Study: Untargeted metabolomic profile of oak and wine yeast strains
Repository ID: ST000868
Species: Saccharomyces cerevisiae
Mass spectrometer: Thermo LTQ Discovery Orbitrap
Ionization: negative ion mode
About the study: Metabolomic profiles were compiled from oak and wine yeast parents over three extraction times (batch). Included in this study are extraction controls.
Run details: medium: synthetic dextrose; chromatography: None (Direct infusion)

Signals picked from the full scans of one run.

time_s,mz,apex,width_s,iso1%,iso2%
8,292.896,3.9e4,3,-,-
8,333.055,3.7e4,32,-,-
9,194.928,6.3e6,6,-,-
9,196.924,4.4e5,6,-,-
9,368.808,2.5e5,6,-,-
9,330.851,1.8e5,6,-,-
9,488.756,1.2e5,5,-,-
9,130.088,8.5e4,7,-,-
9,234.883,8.1e4,10,-,-
9,116.072,8.1e4,5,-,-
9,354.830,7.8e4,6,-,-
9,114.057,5.4e4,5,-,-
9,117.037,4.9e4,7,-,-
9,466.775,4.8e4,6,-,-
9,195.689,2.2e4,4,-,-
9,232.884,2.4e6,8,-,-
9,218.906,2.1e5,8,-,-
9,97.960,1.1e5,9,-,-
9,95.014,9.1e4,8,-,-
9,195.927,8.7e4,5,-,-
9,143.108,8.3e4,10,-,-
9,325.185,6.4e4,11,-,-
9,370.805,5.1e4,5,-,-
9,490.753,4.3e4,5,-,-
9,251.096,2.6e4,3,-,-
10,218.914,6.0e4,7,-,-
10,272.232,4.6e4,10,-,-
10,243.197,3.4e4,6,-,-
10,83.014,2.9e4,3,-,-
10,234.879,1.2e5,7,-,-
10,164.072,3.8e4,4,-,-
11,194.937,9.3e5,9,-,-
11,101.025,5.7e5,13,-,-
11,113.025,5.5e5,13,-,-
11,71.014,3.5e5,12,-,-
11,119.036,2.5e5,15,-,-
11,59.014,2.3e5,11,-,-
11,118.981,1.1e5,10,-,-
11,390.790,1.0e5,5,-,-
11,254.959,1.0e5,11,-,-
11,88.041,7.6e4,10,-,-
11,504.730,5.3e4,5,-,-
11,434.930,1.6e5,10,-,-
11,495.044,1.3e5,10,-,-
11,272.057,1.3e5,4,-,-
11,404.045,1.2e5,9,-,-
11,87.009,8.7e4,13,-,-
11,244.014,5.3e4,3,-,-
11,280.986,4.4e4,4,-,-
11,280.995,4.1e4,8,-,-
11,96.954,3.6e4,4,-,-
11,241.012,3.5e4,3,-,-
12,108.997,7.9e4,8,-,-
12,195.788,5.5e4,7,-,-
12,680.319,5.3e4,5,-,-
12,352.225,3.1e4,9,-,-
12,436.925,2.6e4,2,-,-
12,111.009,2.6e5,4,-,-
12,379.070,2.0e5,3,-,-
12,270.840,1.9e5,5,-,-
12,285.010,1.4e5,4,-,-
12,393.085,1.1e5,3,-,-
12,374.816,7.9e4,6,-,-
12,378.073,5.7e4,2,-,-
12,129.020,5.6e4,5,-,-
12,302.968,4.6e4,6,-,-
12,83.014,3.4e4,4,-,-
12,205.036,3.1e4,3,-,-
12,196.844,2.9e4,5,-,-
13,277.024,1.1e6,5,5,4
13,85.030,1.7e5,10,-,-
13,168.991,1.5e5,7,-,-
13,450.903,1.4e5,5,-,-
13,206.938,1.2e5,9,-,-
13,125.025,9.1e4,4,-,-
13,232.903,6.8e4,5,-,-
13,472.886,6.5e4,3,-,-
13,265.012,5.7e4,3,-,-
13,281.970,4.5e4,8,-,-
13,149.046,4.2e4,8,-,-
13,308.796,4.0e4,6,-,-
13,376.945,3.8e4,7,-,-
13,148.992,3.5e4,15,-,-
13,254.968,3.2e4,5,-,-
13,285.019,2.7e4,4,-,-
13,146.046,1.6e6,5,5,-
13,277.034,5.8e5,6,8,-
13,102.057,3.1e5,12,-,-
13,131.083,2.8e5,14,-,-
13,128.036,2.7e5,12,-,-
13,254.866,2.5e5,7,-,-
13,314.980,2.2e5,11,-,-
13,134.917,1.9e5,11,-,-
13,224.948,1.7e5,7,-,-
13,292.822,1.2e5,6,-,-
13,321.064,8.2e4,4,-,-
13,303.952,6.6e4,6,-,-
13,335.080,6.2e4,3,-,-
13,115.041,5.7e4,14,-,-
13,406.764,4.6e4,3,-,-
13,363.111,4.5e4,3,-,-
13,309.191,4.1e4,12,-,-
14,174.089,2.2e5,8,-,-
14,336.962,9.0e4,7,-,-
14,354.153,8.5e4,5,-,-
14,319.926,4.8e4,7,-,-
14,412.773,4.0e4,5,-,-
14,367.106,2.1e6,4,12,-
14,145.062,8.7e5,13,6,-
14,132.031,2.9e5,5,-,-
14,326.110,1.6e5,4,-,-
14,156.991,1.0e5,8,-,-
14,283.030,1.0e5,7,-,-
14,194.947,9.3e4,8,-,-
14,517.025,4.5e4,7,-,-
14,174.078,4.4e4,5,-,-
14,246.067,4.2e4,3,-,-
15,366.110,5.0e5,4,-,-
15,184.002,1.7e5,8,-,-
15,247.064,1.6e5,3,-,-
15,307.085,1.3e5,4,-,-
15,228.919,9.8e4,7,-,-
15,187.043,8.9e4,4,-,-
15,215.033,7.8e4,5,-,-
15,217.013,7.7e4,6,-,-
15,154.063,7.4e4,3,-,-
15,127.052,7.3e4,13,-,-
15,344.033,6.4e4,6,-,-
15,167.044,5.8e4,4,-,-
15,157.032,4.5e4,3,-,-
15,265.021,3.6e4,5,-,-
15,188.057,3.3e4,2,-,-
15,261.060,3.1e4,3,-,-
15,99.009,2.9e4,3,-,-
15,212.946,2.7e4,4,-,-
15,325.126,2.9e5,5,17,-
15,153.018,7.7e4,5,-,-
15,104.036,5.7e4,10,-,-
15,361.008,4.8e4,6,-,-
15,139.008,4.4e4,5,-,-
15,298.115,3.7e4,3,-,-
15,172.098,2.4e4,5,-,-
15,127.949,2.3e4,5,-,-
16,359.120,7.1e5,4,13,-
16,89.025,5.6e5,14,-,-
16,143.036,1.7e5,14,-,-
16,158.971,7.5e4,6,-,-
16,244.893,5.2e4,6,-,-
16,284.100,4.8e4,4,-,-
16,216.125,4.6e4,9,-,-
16,201.038,4.1e4,5,-,-
16,299.015,3.1e4,3,-,-
16,179.057,1.3e6,6,7,-
16,281.108,1.1e5,7,-,-
16,141.018,1.0e5,8,-,-
16,131.036,8.1e4,14,-,-
16,118.052,7.8e4,12,-,-
16,352.936,5.8e4,6,-,-
16,699.872,4.3e4,2,-,-
16,141.054,2.8e4,4,-,-
17,161.046,3.0e5,13,-,-
17,252.886,5.5e4,10,-,-
17,256.855,4.5e4,8,-,-
17,99.007,3.3e4,7,-,-
17,183.018,6.6e4,10,-,-
17,268.861,4.4e4,8,-,-
17,216.956,4.1e4,8,-,-
18,112.986,4.7e4,4,-,-
18,330.864,5.6e4,8,-,-
19,205.053,6.9e4,11,-,-
19,195.784,6.8e4,8,-,-
19,290.842,4.1e4,8,-,-
20,157.064,1.5e5,22,-,-
20,240.881,3.2e4,5,-,-
20,194.940,8.9e4,3,-,-
20,314.891,2.2e4,4,-,-
21,236.862,2.4e5,12,-,-
21,320.844,8.0e4,13,-,-
21,143.035,7.3e4,3,-,-
21,211.061,6.2e4,12,-,-
21,238.860,5.7e4,13,-,-
21,154.916,4.9e4,14,-,-
21,348.827,4.2e4,9,-,-
21,336.818,4.1e4,6,-,-
21,127.038,3.1e4,6,-,-
21,304.849,3.1e4,5,-,-
21,321.212,2.4e4,3,-,-
21,94.981,2.5e6,7,-,-
21,276.854,1.2e5,14,-,-
21,270.849,8.6e4,11,-,-
21,198.906,6.8e4,18,-,-
21,346.837,3.8e4,6,-,-
22,252.961,4.1e4,12,-,-
22,241.218,3.4e4,5,-,-
22,317.024,2.9e4,3,-,-
22,316.879,2.7e4,3,-,-
22,354.833,6.2e4,21,-,-
22,248.870,4.1e4,4,-,-
23,188.904,5.5e4,7,-,-
23,262.878,4.9e4,20,-,-
